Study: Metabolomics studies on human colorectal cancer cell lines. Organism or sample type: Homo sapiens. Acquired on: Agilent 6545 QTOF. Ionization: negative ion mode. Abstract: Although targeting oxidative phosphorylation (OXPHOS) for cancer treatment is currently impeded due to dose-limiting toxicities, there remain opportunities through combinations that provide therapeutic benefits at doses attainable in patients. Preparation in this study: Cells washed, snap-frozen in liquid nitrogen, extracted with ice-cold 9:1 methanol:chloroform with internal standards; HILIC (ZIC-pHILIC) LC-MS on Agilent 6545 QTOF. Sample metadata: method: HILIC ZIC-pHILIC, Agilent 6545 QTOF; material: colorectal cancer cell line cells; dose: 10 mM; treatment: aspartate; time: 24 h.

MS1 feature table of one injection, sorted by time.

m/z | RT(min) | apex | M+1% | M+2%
587.028 | 18.91 | 3.0e3 | - | -
630.990 | 18.91 | 2.1e3 | - | -
96.990 | 18.92 | 5.3e3 | - | -
100.986 | 18.92 | 3.9e3 | - | -
100.998 | 18.92 | 2.2e3 | - | -
189.044 | 18.93 | 2.2e3 | - | -
193.035 | 18.94 | 3.5e3 | - | -
566.049 | 18.96 | 2.2e3 | - | -
560.899 | 18.97 | 3.8e3 | - | -
400.890 | 18.99 | 2.9e3 | - | -
336.918 | 19.00 | 2.1e3 | - | -
231.005 | 19.02 | 2.2e3 | - | -
255.232 | 19.03 | 2.7e3 | - | -
594.961 | 19.05 | 2.5e3 | - | -
234.922 | 19.06 | 4.8e3 | - | -
331.001 | 19.06 | 2.0e3 | - | -
352.098 | 19.09 | 4.1e3 | - | -
257.931 | 19.10 | 2.4e3 | - | -
562.898 | 19.10 | 2.0e3 | - | -
189.050 | 19.12 | 3.0e3 | - | -
92.026 | 19.14 | 2.1e3 | - | -
362.050 | 19.16 | 2.6e3 | - | -
456.832 | 19.16 | 2.1e3 | - | -
325.183 | 19.18 | 2.0e3 | - | -
435.083 | 19.19 | 2.8e3 | - | -
231.005 | 19.19 | 2.3e3 | - | -
238.978 | 19.20 | 4.5e3 | - | -
336.898 | 19.20 | 3.6e3 | - | -
238.996 | 19.20 | 2.3e3 | - | -
603.986 | 19.20 | 2.0e3 | - | -
440.131 | 19.22 | 3.4e3 | - | -
444.995 | 19.22 | 2.2e3 | - | -
370.867 | 19.23 | 2.6e3 | - | -
194.939 | 19.24 | 2.9e3 | - | -
544.991 | 19.24 | 2.3e3 | - | -
494.993 | 19.24 | 2.2e3 | - | -
156.946 | 19.25 | 7.6e3 | - | -
228.949 | 19.25 | 3.9e3 | - | -
194.905 | 19.25 | 2.8e3 | - | -
425.079 | 19.26 | 2.1e3 | - | -
292.911 | 19.27 | 5.6e3 | - | -
560.898 | 19.27 | 3.5e3 | - | -
233.924 | 19.28 | 8.6e3 | - | -
350.870 | 19.28 | 3.7e3 | - | -
258.940 | 19.29 | 5.0e3 | - | -
234.940 | 19.31 | 3.3e3 | - | -
313.930 | 19.32 | 5.5e3 | - | -
259.022 | 19.32 | 5.1e3 | - | -
233.942 | 19.32 | 4.3e3 | - | -
131.007 | 19.32 | 2.2e3 | - | -
391.907 | 19.33 | 2.8e3 | 33 | -
353.078 | 19.33 | 2.6e3 | - | -
238.995 | 19.33 | 2.1e3 | - | -
146.040 | 19.33 | 2.0e3 | - | -
336.919 | 19.33 | 2.0e3 | - | -
214.914 | 19.34 | 3.3e3 | - | -
259.041 | 19.35 | 2.7e3 | - | -
127.026 | 19.35 | 2.1e3 | - | -
416.840 | 19.36 | 2.5e3 | - | -
156.947 | 19.37 | 7.4e3 | - | -
418.075 | 19.37 | 2.4e3 | - | -
380.975 | 19.40 | 2.7e3 | - | -
417.095 | 19.41 | 5.4e3 | - | -
234.922 | 19.42 | 6.9e3 | - | -
237.143 | 19.42 | 4.4e3 | - | -
281.002 | 19.42 | 2.7e3 | - | -
339.925 | 19.42 | 2.0e3 | - | -
234.939 | 19.43 | 3.4e3 | - | -
352.097 | 19.44 | 4.2e3 | - | -
313.951 | 19.44 | 3.1e3 | - | -
744.082 | 19.44 | 2.5e3 | 45 | -
560.899 | 19.45 | 3.6e3 | - | -
257.931 | 19.45 | 2.4e3 | - | -
175.036 | 19.45 | 2.0e3 | - | -
310.901 | 19.46 | 7.2e3 | - | -
120.053 | 19.46 | 4.9e3 | - | -
352.858 | 19.46 | 2.1e3 | - | -
331.000 | 19.46 | 1.9e3 | - | -
132.923 | 19.47 | 2.7e3 | - | -
234.022 | 19.47 | 2.7e3 | - | -
293.890 | 19.49 | 2.8e3 | - | -
196.903 | 19.49 | 2.7e3 | - | -
234.924 | 19.50 | 5.8e3 | - | -
132.030 | 19.50 | 3.0e3 | - | -
259.920 | 19.50 | 2.2e3 | - | -
155.962 | 19.53 | 5.8e3 | - | -
231.005 | 19.53 | 2.0e3 | - | -
371.541 | 19.54 | 2.4e3 | - | -
337.926 | 19.55 | 2.8e3 | - | -
111.001 | 19.55 | 2.3e3 | - | -
310.876 | 19.56 | 5.6e3 | - | -
146.025 | 19.56 | 3.6e3 | - | -
416.088 | 19.56 | 2.9e3 | - | -
170.997 | 19.56 | 2.3e3 | - | -
244.905 | 19.58 | 5.2e3 | - | -
244.923 | 19.58 | 2.5e3 | - | -
283.028 | 19.58 | 2.1e3 | - | -
115.934 | 19.59 | 2.7e3 | - | -
96.990 | 19.60 | 4.6e3 | - | -
238.996 | 19.60 | 2.0e3 | - | -
241.030 | 19.60 | 2.0e3 | - | -
201.038 | 19.61 | 4.5e3 | - | -
242.961 | 19.61 | 3.8e3 | - | -
99.021 | 19.61 | 3.0e3 | - | -
205.069 | 19.61 | 2.5e3 | - | -
611.142 | 19.61 | 2.3e3 | - | -
345.002 | 19.61 | 1.9e3 | - | -
359.118 | 19.62 | 8.8e3 | - | -
181.060 | 19.62 | 6.0e3 | - | -
117.019 | 19.62 | 3.3e3 | - | -
242.052 | 19.62 | 2.4e3 | - | -
85.030 | 19.62 | 2.2e3 | - | -
267.160 | 19.62 | 2.0e3 | - | -
221.012 | 19.63 | 5.2e3 | - | -
137.936 | 19.63 | 2.8e3 | - | -
293.175 | 19.63 | 2.2e3 | - | -
101.024 | 19.63 | 2.0e3 | - | -
161.061 | 19.64 | 8.9e3 | 10 | -
99.009 | 19.64 | 4.8e3 | - | -
359.140 | 19.64 | 4.4e3 | - | -
221.030 | 19.64 | 3.2e3 | - | -
190.031 | 19.64 | 3.1e3 | - | -
205.052 | 19.65 | 4.9e3 | - | -
125.024 | 19.65 | 4.2e3 | - | -
223.045 | 19.65 | 2.6e3 | - | -
87.021 | 19.67 | 6.1e3 | - | -
239.022 | 19.67 | 5.5e3 | - | -
233.020 | 19.67 | 2.6e3 | - | -
156.946 | 19.68 | 6.9e3 | - | -
352.097 | 19.68 | 4.0e3 | - | -
181.077 | 19.68 | 2.9e3 | - | -
239.041 | 19.68 | 2.8e3 | - | -
97.029 | 19.68 | 2.6e3 | - | -
283.030 | 19.68 | 2.4e3 | - | -
141.034 | 19.68 | 2.0e3 | - | -
120.053 | 19.69 | 5.5e3 | - | -
257.926 | 19.69 | 2.5e3 | - | -
201.055 | 19.69 | 2.2e3 | - | -
61.999 | 19.70 | 5.8e3 | - | -
190.014 | 19.72 | 4.7e3 | - | -
156.959 | 19.72 | 4.1e3 | - | -
603.985 | 19.72 | 2.2e3 | - | -
147.029 | 19.72 | 2.0e3 | - | -
116.928 | 19.72 | 2.0e3 | - | -
306.097 | 19.72 | 2.0e3 | - | -
125.038 | 19.73 | 2.4e3 | - | -
444.994 | 19.73 | 2.1e3 | - | -
78.978 | 19.74 | 2.7e3 | - | -
326.850 | 19.76 | 4.3e3 | - | -
141.019 | 19.76 | 3.2e3 | - | -
239.158 | 19.76 | 2.3e3 | - | -
159.030 | 19.76 | 2.2e3 | - | -
247.450 | 19.76 | 2.0e3 | - | -
189.032 | 19.77 | 2.1e3 | - | -
292.911 | 19.78 | 3.5e3 | - | -
432.814 | 19.78 | 2.2e3 | - | -
260.900 | 19.80 | 2.6e3 | - | -
223.170 | 19.81 | 2.0e3 | - | -
139.015 | 19.82 | 2.2e3 | - | -
366.843 | 19.84 | 3.0e3 | - | -
188.998 | 19.85 | 2.3e3 | - | -
204.913 | 19.86 | 7.4e3 | - | -
204.930 | 19.86 | 3.7e3 | - | -
276.872 | 19.87 | 2.1e3 | - | -
231.004 | 19.90 | 2.1e3 | - | -
306.097 | 19.90 | 2.0e3 | - | -
326.872 | 19.93 | 2.4e3 | - | -
281.003 | 19.93 | 2.3e3 | - | -
78.978 | 19.95 | 2.7e3 | - | -
382.817 | 19.96 | 3.0e3 | - | -
260.879 | 19.97 | 4.6e3 | - | -
257.930 | 19.97 | 2.6e3 | - | -
199.954 | 19.97 | 2.0e3 | - | -
237.143 | 19.98 | 3.8e3 | - | -
464.762 | 19.98 | 2.7e3 | - | -
337.926 | 19.98 | 2.6e3 | - | -
494.993 | 19.98 | 2.0e3 | - | -
163.988 | 19.99 | 2.1e3 | - | -
144.975 | 20.00 | 3.7e3 | - | -
276.874 | 20.00 | 2.6e3 | - | -
448.788 | 20.00 | 2.6e3 | - | -
342.825 | 20.03 | 5.3e3 | - | -
342.846 | 20.03 | 2.9e3 | - | -
325.183 | 20.03 | 2.0e3 | - | -
482.984 | 20.04 | 2.3e3 | - | -
482.959 | 20.05 | 4.0e3 | - | -
331.001 | 20.09 | 2.1e3 | - | -
294.981 | 20.12 | 2.0e3 | - | -
154.077 | 20.13 | 6.2e3 | - | -
394.998 | 20.13 | 2.1e3 | - | -
417.094 | 20.14 | 2.7e3 | - | -
398.814 | 20.16 | 2.5e3 | - | -
588.072 | 20.16 | 1.9e3 | - | -
398.790 | 20.20 | 4.6e3 | - | -
444.995 | 20.22 | 2.2e3 | - | -
138.942 | 20.23 | 7.7e3 | - | -
417.091 | 20.26 | 2.6e3 | - | -
494.969 | 20.29 | 2.8e3 | - | -
220.905 | 20.30 | 5.3e3 | - | -
174.971 | 20.30 | 2.1e3 | - | -
345.003 | 20.31 | 2.0e3 | - | -
241.964 | 20.33 | 2.2e3 | - | -
139.016 | 20.33 | 2.1e3 | - | -
358.820 | 20.34 | 3.6e3 | - | -
281.002 | 20.34 | 2.4e3 | - | -
276.873 | 20.35 | 3.4e3 | - | -
1047.904 | 20.36 | 3.3e3 | - | -
360.797 | 20.36 | 2.9e3 | - | -
358.798 | 20.38 | 7.1e3 | - | -
414.788 | 20.39 | 2.4e3 | - | -
278.851 | 20.41 | 2.2e3 | - | -
480.736 | 20.43 | 3.7e3 | - | -
560.899 | 20.44 | 3.4e3 | - | -
231.004 | 20.44 | 2.1e3 | - | -
536.725 | 20.44 | 2.0e3 | - | -
414.765 | 20.46 | 4.5e3 | - | -
232.943 | 20.46 | 3.6e3 | - | -
596.665 | 20.49 | 2.1e3 | - | -
496.710 | 20.50 | 4.4e3 | - | -
512.683 | 20.51 | 2.4e3 | - | -
292.847 | 20.52 | 3.0e3 | - | -
603.985 | 20.52 | 2.1e3 | - | -
374.795 | 20.55 | 2.9e3 | - | -
496.736 | 20.55 | 2.2e3 | - | -
292.827 | 20.56 | 5.9e3 | - | -
138.956 | 20.56 | 4.1e3 | - | -
238.859 | 20.57 | 4.0e3 | - | -
416.763 | 20.58 | 2.0e3 | - | -
294.825 | 20.60 | 2.8e3 | - | -
430.738 | 20.61 | 2.4e3 | - | -
129.019 | 20.62 | 4.6e3 | - | -
474.727 | 20.62 | 2.1e3 | - | -
336.816 | 20.64 | 3.1e3 | - | -
129.033 | 20.64 | 2.8e3 | - | -
85.041 | 20.64 | 2.7e3 | - | -
376.770 | 20.66 | 3.0e3 | - | -
344.981 | 20.67 | 2.9e3 | - | -
222.886 | 20.68 | 2.1e3 | - | -
394.997 | 20.68 | 2.0e3 | - | -
498.707 | 20.69 | 2.1e3 | - | -
236.878 | 20.70 | 8.1e3 | - | -
85.030 | 20.70 | 5.3e3 | - | -
154.915 | 20.71 | 8.6e3 | - | -
173.008 | 20.71 | 3.1e3 | - | -
458.754 | 20.73 | 2.4e3 | - | -
374.772 | 20.75 | 6.0e3 | - | -
560.899 | 20.76 | 3.0e3 | - | -
87.021 | 20.76 | 2.0e3 | - | -
111.009 | 20.77 | 8.3e3 | - | -
111.021 | 20.77 | 3.9e3 | - | -
87.009 | 20.77 | 3.7e3 | - | -
414.789 | 20.78 | 2.5e3 | - | -
72.970 | 20.79 | 6.6e3 | - | -
430.743 | 20.79 | 2.4e3 | - | -
257.924 | 20.79 | 2.1e3 | - | -
116.973 | 20.80 | 7.7e3 | - | -
72.981 | 20.82 | 3.7e3 | - | -
78.978 | 20.85 | 2.5e3 | - | -
96.960 | 20.86 | 7.8e3 | - | -
120.053 | 20.86 | 5.3e3 | - | -
134.916 | 20.91 | 2.4e3 | - | -
496.737 | 20.92 | 2.0e3 | - | -
188.998 | 20.94 | 2.7e3 | - | -
560.899 | 20.98 | 2.6e3 | - | -
480.761 | 21.00 | 2.0e3 | - | -
238.878 | 21.01 | 2.2e3 | - | -
222.885 | 21.03 | 2.4e3 | - | -
162.949 | 21.07 | 2.5e3 | - | -
220.905 | 21.13 | 5.3e3 | - | -
374.795 | 21.13 | 2.4e3 | - | -
417.094 | 21.17 | 2.4e3 | - | -
603.986 | 21.19 | 2.1e3 | - | -
398.814 | 21.19 | 2.0e3 | - | -
276.853 | 21.21 | 6.8e3 | - | -
258.940 | 21.21 | 3.2e3 | - | -
239.139 | 21.22 | 3.2e3 | - | -
560.900 | 21.22 | 2.9e3 | - | -
231.004 | 21.22 | 2.5e3 | - | -
480.762 | 21.22 | 1.9e3 | - | -
174.971 | 21.23 | 2.2e3 | - | -
337.926 | 21.26 | 2.6e3 | - | -
174.956 | 21.31 | 4.4e3 | - | -
444.995 | 21.32 | 2.0e3 | - | -
342.846 | 21.38 | 2.5e3 | - | -
78.970 | 21.39 | 3.7e3 | - | -
247.457 | 21.45 | 2.0e3 | - | -
281.003 | 21.49 | 2.2e3 | - | -
188.998 | 21.53 | 3.6e3 | - | -
260.900 | 21.53 | 2.4e3 | - | -
257.924 | 21.56 | 2.1e3 | - | -
174.958 | 21.57 | 5.9e3 | - | -
259.920 | 21.57 | 2.0e3 | - | -
174.971 | 21.62 | 4.1e3 | - | -
239.141 | 21.62 | 3.0e3 | - | -
394.998 | 21.63 | 2.4e3 | - | -
174.956 | 21.65 | 6.3e3 | - | -
78.978 | 21.65 | 2.5e3 | - | -
280.983 | 21.74 | 4.3e3 | - | -
276.874 | 21.74 | 2.3e3 | - | -
417.096 | 21.75 | 4.1e3 | - | -
560.900 | 21.75 | 2.4e3 | - | -
382.817 | 21.75 | 2.4e3 | - | -
197.975 | 21.76 | 2.0e3 | - | -
302.927 | 21.79 | 2.3e3 | - | -
448.788 | 21.80 | 2.1e3 | - | -
144.991 | 21.81 | 2.8e3 | - | -
331.001 | 21.82 | 2.4e3 | - | -
579.026 | 21.83 | 8.5e3 | - | -
234.923 | 21.83 | 4.1e3 | - | -
601.007 | 21.83 | 2.1e3 | - | -
326.851 | 21.84 | 3.3e3 | - | -
245.918 | 21.84 | 2.0e3 | - | -
96.991 | 21.85 | 3.8e3 | - | -
188.981 | 21.86 | 7.3e3 | - | -
72.981 | 21.86 | 2.0e3 | - | -
120.053 | 21.88 | 5.0e3 | - | -
579.053 | 21.88 | 3.9e3 | - | -
78.977 | 21.89 | 2.7e3 | - | -
257.931 | 21.90 | 2.0e3 | - | -
204.930 | 21.94 | 3.3e3 | - | -
100.999 | 21.98 | 2.2e3 | - | -
270.939 | 22.00 | 3.0e3 | - | -
444.997 | 22.02 | 2.2e3 | - | -
603.988 | 22.02 | 2.1e3 | - | -
255.232 | 22.04 | 2.4e3 | - | -
188.035 | 22.07 | 2.9e3 | - | -
283.264 | 22.07 | 2.3e3 | - | -
244.924 | 22.09 | 2.1e3 | - | -
294.895 | 22.09 | 2.1e3 | - | -
156.959 | 22.10 | 4.7e3 | - | -
78.977 | 22.10 | 2.5e3 | - | -
188.956 | 22.10 | 2.0e3 | - | -
116.941 | 22.12 | 2.8e3 | - | -
146.040 | 22.12 | 2.5e3 | - | -
326.031 | 22.13 | 2.2e3 | - | -
204.913 | 22.15 | 7.0e3 | - | -
280.983 | 22.15 | 4.3e3 | - | -
257.926 | 22.15 | 2.5e3 | - | -
237.143 | 22.16 | 3.9e3 | - | -
156.945 | 22.17 | 7.2e3 | - | -
220.887 | 22.18 | 3.7e3 | - | -
293.175 | 22.18 | 2.4e3 | - | -
366.843 | 22.19 | 2.4e3 | - | -
281.003 | 22.21 | 2.6e3 | - | -
344.978 | 22.22 | 3.2e3 | - | -
115.934 | 22.22 | 3.0e3 | - | -
313.952 | 22.22 | 2.7e3 | - | -
257.929 | 22.22 | 2.3e3 | - | -
329.092 | 22.25 | 2.0e3 | - | -
310.876 | 22.26 | 3.2e3 | - | -
560.900 | 22.26 | 2.5e3 | - | -
115.920 | 22.27 | 5.9e3 | - | -
244.924 | 22.27 | 2.1e3 | - | -
244.906 | 22.28 | 4.6e3 | - | -
544.966 | 22.28 | 3.2e3 | - | -
242.980 | 22.28 | 2.0e3 | - | -
137.988 | 22.29 | 3.1e3 | - | -
337.926 | 22.29 | 2.3e3 | - | -
234.924 | 22.31 | 6.8e3 | - | -
147.029 | 22.34 | 2.2e3 | - | -
259.920 | 22.34 | 2.2e3 | - | -
95.992 | 22.35 | 6.8e3 | - | -
394.998 | 22.36 | 2.9e3 | - | -
350.868 | 22.36 | 2.5e3 | - | -
444.995 | 22.37 | 2.3e3 | - | -
100.946 | 22.38 | 2.0e3 | - | -
289.950 | 22.38 | 2.0e3 | - | -
138.986 | 22.39 | 6.2e3 | - | -
210.972 | 22.42 | 5.0e3 | - | -
257.925 | 22.42 | 2.6e3 | - | -
234.940 | 22.44 | 3.4e3 | - | -
234.924 | 22.48 | 7.3e3 | - | -
302.926 | 22.50 | 2.5e3 | - | -
494.969 | 22.52 | 3.7e3 | - | -
156.960 | 22.54 | 5.2e3 | - | -
444.995 | 22.54 | 1.9e3 | - | -
417.095 | 22.55 | 7.9e3 | - | -
139.014 | 22.55 | 2.3e3 | - | -
96.960 | 22.55 | 2.2e3 | - | -
96.980 | 22.56 | 8.9e3 | - | -
416.113 | 22.57 | 2.0e3 | - | -
139.002 | 22.60 | 2.9e3 | - | -
245.918 | 22.61 | 2.0e3 | - | -
331.001 | 22.63 | 2.2e3 | - | -
352.098 | 22.65 | 6.5e3 | - | -
120.053 | 22.65 | 5.8e3 | - | -
311.168 | 22.65 | 2.3e3 | - | -
214.931 | 22.65 | 2.1e3 | - | -
272.902 | 22.65 | 2.1e3 | - | -
326.032 | 22.66 | 3.1e3 | - | -
122.968 | 22.68 | 6.0e3 | - | -
336.896 | 22.68 | 2.9e3 | - | -
373.082 | 22.68 | 2.6e3 | - | -
394.976 | 22.69 | 5.1e3 | - | -
293.175 | 22.69 | 2.4e3 | - | -
494.994 | 22.69 | 2.2e3 | - | -
325.184 | 22.69 | 2.2e3 | - | -
234.940 | 22.70 | 3.6e3 | - | -
258.940 | 22.71 | 4.6e3 | - | -
156.959 | 22.72 | 5.1e3 | - | -
